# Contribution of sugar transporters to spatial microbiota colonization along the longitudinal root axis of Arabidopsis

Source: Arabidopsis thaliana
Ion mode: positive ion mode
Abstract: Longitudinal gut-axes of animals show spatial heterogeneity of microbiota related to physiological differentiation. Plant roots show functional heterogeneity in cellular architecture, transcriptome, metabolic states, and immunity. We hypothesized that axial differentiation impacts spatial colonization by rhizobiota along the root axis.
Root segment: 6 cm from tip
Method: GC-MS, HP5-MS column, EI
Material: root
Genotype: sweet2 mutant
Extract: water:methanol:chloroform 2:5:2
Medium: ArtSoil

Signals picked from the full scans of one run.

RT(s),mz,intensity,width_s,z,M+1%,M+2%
857,234.0,2.0e3,2,-,-,-
857,347.1,2.0e3,2,-,-,-
857,206.0,2.0e3,2,-,-,-
857,66.9,1.9e3,3,-,-,-
857,90.0,1.8e3,3,-,-,-
857,203.0,1.8e3,2,-,-,-
857,256.0,1.7e3,2,-,-,-
857,186.0,1.5e3,3,-,-,-
857,422.1,1.5e3,2,-,-,-
857,201.0,1.5e3,3,-,-,-
857,261.0,1.4e3,2,-,-,-
857,259.0,1.3e3,3,-,-,-
857,331.1,1.3e3,2,-,-,-
857,88.0,1.3e3,3,-,-,-
857,161.0,1.2e3,2,-,-,-
857,169.0,1.2e3,2,-,-,-
857,289.0,1.2e3,2,-,-,-
857,184.9,1.2e3,3,-,-,-
857,226.0,1.2e3,2,-,-,-
857,235.0,1.1e3,2,-,-,-
857,114.0,1.1e3,3,-,-,-
857,112.0,1.1e3,2,-,-,-
857,146.1,5.3e3,2,-,-,-
857,214.0,3.0e3,2,-,-,-
857,215.0,2.3e3,2,-,-,-
857,128.0,2.1e3,3,-,-,-
857,142.0,2.0e3,3,-,-,-
857,304.1,1.6e3,2,-,-,-
857,274.0,1.1e3,3,-,-,-
858,219.0,2.5e3,9,-,-,-
858,346.1,1.1e3,3,-,-,-
859,275.0,1.4e3,2,-,-,-
859,220.0,1.2e3,6,-,-,-
861,335.1,3.3e3,4,1,32,19
861,243.0,2.1e3,7,-,-,-
862,279.1,1.9e3,2,1,32,-
862,264.1,8.3e3,2,1,27,13
862,191.9,1.5e3,3,-,-,-
862,249.0,1.1e3,6,-,-,-
863,271.0,1.3e3,2,-,-,-
863,223.0,1.1e3,2,-,-,-
863,221.1,9.2e3,2,-,-,-
863,281.0,4.4e3,2,1,26,19
863,295.1,3.8e3,2,1,28,20
863,222.1,2.6e3,2,-,-,-
863,242.0,3.2e3,2,-,-,-
863,369.0,1.8e3,2,-,-,-
863,159.0,1.3e3,3,-,-,-
864,270.0,1.8e3,1,-,-,-
866,146.1,3.0e3,1,-,-,-
866,156.0,1.9e3,2,-,-,-
866,327.0,2.1e3,2,1,28,-
866,405.1,1.3e3,2,-,-,-
866,129.0,8.1e3,2,-,-,-
866,213.1,6.5e3,2,1,25,-
866,227.1,1.8e3,2,-,-,-
869,248.0,1.1e3,2,-,-,-
870,247.0,1.2e3,3,-,-,-
870,258.0,1.6e3,3,-,-,-
870,175.9,1.2e3,3,-,-,-
870,316.1,9.9e3,2,1,23,14
870,245.1,5.4e3,2,-,-,-
870,246.1,3.0e3,2,-,-,-
870,231.0,2.1e3,4,-,-,-
870,156.0,1.6e3,4,-,-,-
871,288.0,1.1e3,3,-,-,-
871,244.0,1.1e3,3,-,-,-
871,172.0,2.3e3,3,-,-,-
872,277.1,4.6e3,2,1,30,-
872,263.1,1.5e3,3,-,-,-
872,291.0,1.2e3,3,-,-,-
872,364.2,2.7e3,2,-,-,-
873,335.1,3.1e3,2,-,-,-
874,228.0,1.2e3,3,-,-,-
875,306.1,2.8e3,2,-,-,-
875,292.1,8.9e3,2,1,34,15
875,247.1,8.5e3,2,-,-,-
875,305.1,7.1e3,2,-,-,-
875,248.1,2.5e3,2,-,-,-
875,177.0,1.4e3,3,-,-,-
875,157.0,7.6e3,2,-,-,-
875,129.0,7.4e3,2,-,-,-
875,220.1,4.6e3,2,-,-,-
875,89.0,4.4e3,4,-,-,-
875,319.1,4.4e3,2,1,34,20
875,277.1,4.2e3,3,-,-,-
875,365.1,3.6e3,2,1,36,17
875,221.0,3.2e3,3,-,-,-
875,335.1,2.9e3,2,1,35,16
875,435.1,2.2e3,2,1,38,22
875,345.1,1.7e3,2,1,38,-
875,163.0,1.7e3,3,-,-,-
875,301.0,1.7e3,2,-,-,-
875,361.1,1.6e3,2,1,33,24
875,227.0,1.2e3,2,-,-,-
875,204.1,6.7e3,3,-,-,-
875,229.1,3.0e3,2,-,-,-
875,263.1,2.7e3,2,-,-,-
875,104.0,2.5e3,3,-,-,-
875,230.0,2.0e3,2,-,-,-
875,257.1,2.0e3,2,-,-,-
875,197.0,1.9e3,2,-,-,-
875,302.1,1.7e3,2,-,-,-
875,329.1,1.6e3,2,-,-,-
875,375.1,1.6e3,2,-,-,-
875,141.0,1.5e3,2,-,-,-
875,144.0,1.5e3,2,-,-,-
875,291.0,1.3e3,3,-,-,-
875,466.2,1.2e3,2,-,-,-
875,233.0,1.2e3,2,-,-,-
875,169.9,1.1e3,2,-,-,-
876,173.0,9.3e3,2,-,-,-
876,130.0,8.4e3,2,-,-,-
876,190.1,7.2e3,2,-,-,-
876,72.0,7.1e3,2,-,-,-
876,191.0,5.9e3,3,-,-,-
876,262.1,5.8e3,2,-,-,-
876,101.0,5.6e3,2,-,-,-
876,317.1,5.3e3,1,-,-,-
876,132.0,5.3e3,2,-,-,-
876,116.0,5.1e3,2,-,-,-
876,99.0,5.0e3,2,-,-,-
876,143.0,4.7e3,4,-,-,-
876,159.0,4.3e3,2,-,-,-
876,102.0,4.2e3,2,-,-,-
876,259.1,3.7e3,2,-,-,-
876,175.0,3.3e3,2,-,-,-
876,303.1,3.2e3,2,-,-,-
876,158.0,3.1e3,2,-,-,-
876,246.1,3.0e3,2,-,-,-
876,203.0,3.0e3,2,-,-,-
876,135.0,2.9e3,3,-,-,-
876,86.0,2.9e3,3,-,-,-
876,231.0,2.7e3,2,-,-,-
876,288.1,2.6e3,2,-,-,-
876,215.0,2.3e3,2,-,-,-
876,315.1,2.2e3,2,-,-,-
876,114.0,2.1e3,3,-,-,-
876,216.1,1.7e3,2,-,-,-
876,199.0,1.6e3,2,-,-,-
876,155.0,1.6e3,3,-,-,-
876,269.0,1.5e3,2,-,-,-
876,271.0,1.5e3,3,-,-,-
876,169.0,1.4e3,3,-,-,-
876,214.0,1.3e3,2,-,-,-
876,304.1,1.3e3,2,-,-,-
876,213.0,1.1e3,1,-,-,-
876,273.0,1.1e3,2,-,-,-
876,357.1,9.8e3,2,1,34,30
876,330.2,8.4e3,1,-,-,-
876,356.1,7.1e3,2,-,-,-
876,172.0,6.4e3,2,-,-,-
876,174.0,6.0e3,2,-,-,-
876,258.1,5.8e3,2,-,-,-
876,202.1,5.3e3,2,-,-,-
876,260.1,2.5e3,2,-,-,-
876,186.0,2.4e3,2,-,-,-
876,289.1,2.0e3,2,-,-,-
876,200.0,1.7e3,2,-,-,-
876,159.9,1.5e3,2,-,-,-
876,314.0,1.4e3,2,-,-,-
876,185.0,1.3e3,2,-,-,-
876,285.0,1.2e3,2,-,-,-
876,84.0,3.4e3,3,-,-,-
876,242.0,2.5e3,2,-,-,-
876,318.1,2.4e3,2,-,-,-
876,156.0,1.2e3,4,-,-,-
876,198.0,1.1e3,3,-,-,-
876,364.1,2.9e3,2,-,-,-
877,278.1,1.4e3,3,-,-,-
877,264.0,1.4e3,3,-,-,-
878,428.2,7.8e3,2,1,41,26
878,403.2,2.6e3,3,1,37,-
878,503.3,2.1e3,2,-,-,-
879,504.2,1.2e3,2,-,-,-
879,160.0,1.7e3,3,-,-,-
880,303.1,1.9e3,2,-,-,-
881,296.0,1.5e3,2,-,-,-
882,295.1,4.4e3,2,-,-,-
884,182.0,1.6e3,2,-,-,-
885,115.0,8.3e3,2,-,-,-
885,132.0,6.5e3,3,-,-,-
885,87.0,4.7e3,3,-,-,-
885,86.0,4.0e3,3,-,-,-
885,184.9,1.9e3,2,-,-,-
885,434.2,1.3e3,2,-,-,-
885,450.1,1.2e3,2,1,40,-
885,347.1,1.1e3,3,-,-,-
885,405.1,1.1e3,2,-,-,-
885,202.1,8.9e3,2,-,-,-
885,343.1,8.8e3,2,-,-,-
885,245.1,6.7e3,2,-,-,-
885,304.1,4.0e3,2,-,-,-
885,67.0,3.7e3,3,-,-,-
885,187.0,3.5e3,2,-,-,-
885,200.0,3.4e3,2,-,-,-
885,170.0,3.4e3,2,-,-,-
885,61.0,3.2e3,3,-,-,-
885,432.2,2.3e3,3,-,-,-
885,316.1,2.2e3,2,-,-,-
885,422.2,2.1e3,2,-,-,-
885,554.3,2.0e3,2,-,-,-
885,286.0,1.9e3,2,-,-,-
885,360.1,1.9e3,2,1,33,26
885,288.1,1.5e3,2,-,-,-
885,258.0,1.5e3,2,-,-,-
885,249.0,1.2e3,3,-,-,-
885,379.1,1.1e3,2,-,-,-
885,210.1,1.0e4,2,1,19,14
885,175.0,1.0e4,2,-,-,-
885,83.0,9.9e3,2,-,-,-
885,145.0,9.2e3,2,-,-,-
885,275.1,8.8e3,2,-,-,-
885,243.1,8.8e3,3,-,-,-
885,186.1,8.8e3,2,-,-,-
885,142.0,8.3e3,2,-,-,-
885,344.1,7.8e3,2,-,-,-
885,215.1,7.7e3,2,-,-,-
885,116.0,7.6e3,3,-,-,-
885,466.3,7.1e3,2,1,35,20
885,366.2,6.9e3,2,1,32,10
885,279.1,6.7e3,2,1,25,-
885,302.1,6.6e3,2,-,-,-
885,464.2,6.4e3,2,1,46,-
885,247.1,6.1e3,2,-,-,-
885,268.1,5.7e3,2,-,-,-
885,333.1,5.7e3,2,-,-,-
885,256.1,5.5e3,2,-,-,-
885,169.0,5.4e3,2,-,-,-
885,331.1,5.3e3,2,-,-,-
885,345.1,5.1e3,2,-,-,-
885,265.1,5.0e3,2,-,-,-
885,358.1,4.8e3,2,-,-,-
885,242.1,4.4e3,2,-,-,-
885,228.1,4.2e3,2,-,-,-
885,82.0,4.1e3,2,-,-,-
885,99.0,3.9e3,3,-,-,-
885,84.0,3.9e3,3,-,-,-
885,209.0,3.8e3,3,-,-,-
885,188.1,3.7e3,3,-,-,-
885,88.0,3.7e3,2,-,-,-
885,259.1,3.7e3,2,-,-,-
885,85.1,3.6e3,3,-,-,-
885,70.0,3.5e3,3,-,-,-
885,334.1,3.4e3,2,-,-,-
885,97.0,3.3e3,3,-,-,-
885,141.0,3.2e3,3,-,-,-
885,330.1,3.2e3,2,-,-,-
885,240.0,3.0e3,2,-,-,-
885,448.2,2.9e3,2,1,48,-
885,359.1,2.8e3,2,-,-,-
885,336.1,2.8e3,2,-,-,-
885,290.1,2.7e3,2,-,-,-
885,176.0,2.7e3,2,-,-,-
885,248.1,2.7e3,2,-,-,-
885,155.0,2.5e3,3,-,-,-
885,152.0,2.5e3,2,-,-,-
885,257.0,2.4e3,2,-,-,-
885,346.1,2.4e3,2,-,-,-
885,196.0,2.0e3,2,-,-,-
885,140.0,2.0e3,2,-,-,-
885,241.0,1.9e3,3,-,-,-
885,198.0,1.9e3,2,-,-,-
885,328.1,1.8e3,2,-,-,-
885,98.0,1.7e3,3,-,-,-
885,180.0,1.7e3,2,-,-,-
885,110.0,1.7e3,3,-,-,-
885,81.0,1.5e3,4,-,-,-
885,272.0,1.4e3,2,-,-,-
885,420.1,1.3e3,2,-,-,-
885,153.0,1.3e3,2,-,-,-
885,199.0,1.1e3,3,-,-,-
885,128.1,7.3e3,2,-,-,-
885,332.2,7.1e3,2,-,-,-
885,276.1,7.0e3,2,-,-,-
885,270.1,4.9e3,2,-,-,-
885,113.0,4.8e3,2,-,-,-
885,260.1,4.0e3,2,-,-,-
885,390.2,3.7e3,2,-,-,-
885,214.0,3.3e3,2,-,-,-
885,151.0,2.9e3,3,-,-,-
885,303.1,2.9e3,2,-,-,-
885,261.1,2.8e3,2,-,-,-
885,168.1,2.6e3,2,-,-,-
885,271.0,2.5e3,2,-,-,-
885,342.1,2.5e3,2,-,-,-
885,389.2,2.4e3,2,-,-,-
885,111.9,2.1e3,2,-,-,-
885,393.1,2.1e3,2,1,34,25
885,254.0,2.0e3,2,-,-,-
885,111.0,1.8e3,3,-,-,-
885,391.2,1.8e3,2,-,-,-
885,266.0,1.8e3,2,-,-,-
885,433.2,1.7e3,3,-,-,-
885,335.1,1.6e3,2,-,-,-
885,315.1,1.6e3,2,-,-,-
885,350.1,1.5e3,2,-,-,-
885,523.2,1.3e3,2,-,-,-
885,237.0,1.2e3,2,-,-,-
885,555.2,1.2e3,2,-,-,-
885,392.1,1.1e3,2,-,-,-
885,68.0,1.5e3,3,-,-,-
885,480.2,1.5e3,2,1,47,19
888,200.1,2.1e3,2,-,-,-
888,156.1,8.7e3,2,-,-,-
888,317.2,8.6e3,2,1,33,-
888,329.1,1.4e3,3,-,-,-
888,313.2,1.4e3,2,-,-,-
888,188.0,3.8e3,2,-,-,-
888,273.0,2.1e3,2,-,-,-
888,518.3,1.8e3,2,1,50,25
889,185.0,1.3e3,3,-,-,-
889,303.1,3.6e3,2,1,34,-
889,406.1,1.5e3,2,1,37,28
889,254.1,1.5e3,2,-,-,-
889,271.0,1.2e3,2,-,-,-
889,154.0,3.5e3,2,-,-,-
889,258.0,1.4e3,3,-,-,-
893,299.2,5.2e3,2,-,-,-
894,293.1,3.0e3,2,-,-,-
894,324.1,1.4e3,2,1,36,-
894,294.0,1.4e3,2,-,-,-
894,249.0,1.3e3,2,-,-,-
894,308.1,2.6e3,2,-,-,-
894,143.0,3.4e3,2,-,-,-
894,219.1,6.3e3,5,-,-,-
894,235.1,5.0e3,2,1,24,14
894,190.0,4.5e3,2,-,-,-
894,163.0,4.0e3,2,1,19,-
894,101.0,3.5e3,3,-,-,-
894,177.0,3.1e3,2,-,-,-
894,186.0,2.4e3,2,-,-,-
894,145.0,1.9e3,4,-,-,-
894,337.1,1.8e3,2,1,37,21
894,244.0,1.7e3,2,-,-,-
894,279.1,1.7e3,2,-,-,-
894,332.1,1.4e3,2,-,-,-
894,247.1,1.4e3,2,-,-,-
894,178.0,1.4e3,1,-,-,-
894,222.0,1.4e3,2,-,-,-
894,342.1,1.3e3,2,-,-,-
894,151.0,1.2e3,5,-,-,-
894,262.0,1.2e3,2,-,-,-
894,210.0,1.2e3,2,-,-,-
894,191.0,8.4e3,2,1,18,-
894,201.1,8.3e3,2,-,-,-
894,233.1,8.1e3,2,-,-,-
894,307.1,8.1e3,2,-,-,-
894,277.1,7.0e3,2,-,-,-
894,130.0,6.6e3,3,-,-,-
894,305.1,6.6e3,2,-,-,-
894,230.1,5.4e3,2,-,-,-
894,221.1,4.0e3,3,-,-,-
894,203.1,3.2e3,3,-,-,-
894,234.1,3.1e3,2,-,-,-
894,214.1,3.0e3,2,-,-,-
894,172.0,2.9e3,2,-,-,-
894,102.0,2.8e3,3,-,-,-
894,243.0,2.7e3,3,-,-,-
894,83.0,2.5e3,3,-,-,-
894,278.1,2.3e3,2,-,-,-
894,66.9,2.2e3,19,-,-,-
894,292.1,2.2e3,2,-,-,-
894,274.1,2.2e3,2,-,-,-
894,242.0,1.9e3,2,-,-,-
894,300.1,1.9e3,3,-,-,-
894,173.0,1.8e3,2,-,-,-
894,269.0,1.6e3,2,-,-,-
894,309.1,1.6e3,2,1,33,29
894,344.1,1.6e3,2,1,37,-
894,215.0,1.5e3,3,-,-,-
894,216.1,1.4e3,3,-,-,-
894,259.1,1.3e3,2,-,-,-
894,365.1,1.3e3,2,1,33,-
894,114.0,1.2e3,2,-,-,-
894,347.1,1.1e3,2,-,-,-
895,89.0,9.0e3,2,1,14,-
895,291.1,6.5e3,2,-,-,-
895,100.0,4.6e3,4,-,-,-
895,231.1,4.0e3,2,-,-,-
895,306.1,2.9e3,2,-,-,-
895,175.0,2.7e3,3,-,-,-
895,268.1,2.7e3,2,-,-,-
895,246.1,2.1e3,2,-,-,-
895,169.0,2.1e3,2,-,-,-
895,232.1,2.0e3,2,-,-,-
895,376.1,1.9e3,2,-,-,-
895,273.0,1.5e3,2,-,-,-
895,302.1,1.4e3,2,-,-,-
895,270.0,1.2e3,2,-,-,-
895,275.0,1.1e3,2,-,-,-
895,331.1,1.3e3,3,-,-,-
895,202.1,5.0e3,2,-,-,-
895,328.1,2.2e3,2,-,-,-
897,220.0,2.8e3,2,-,-,-
897,179.0,2.4e3,2,-,-,-
897,354.1,1.2e3,2,-,-,-
897,280.1,3.6e3,2,-,-,-
898,245.1,3.6e3,2,-,-,-
898,246.0,1.5e3,3,-,-,-
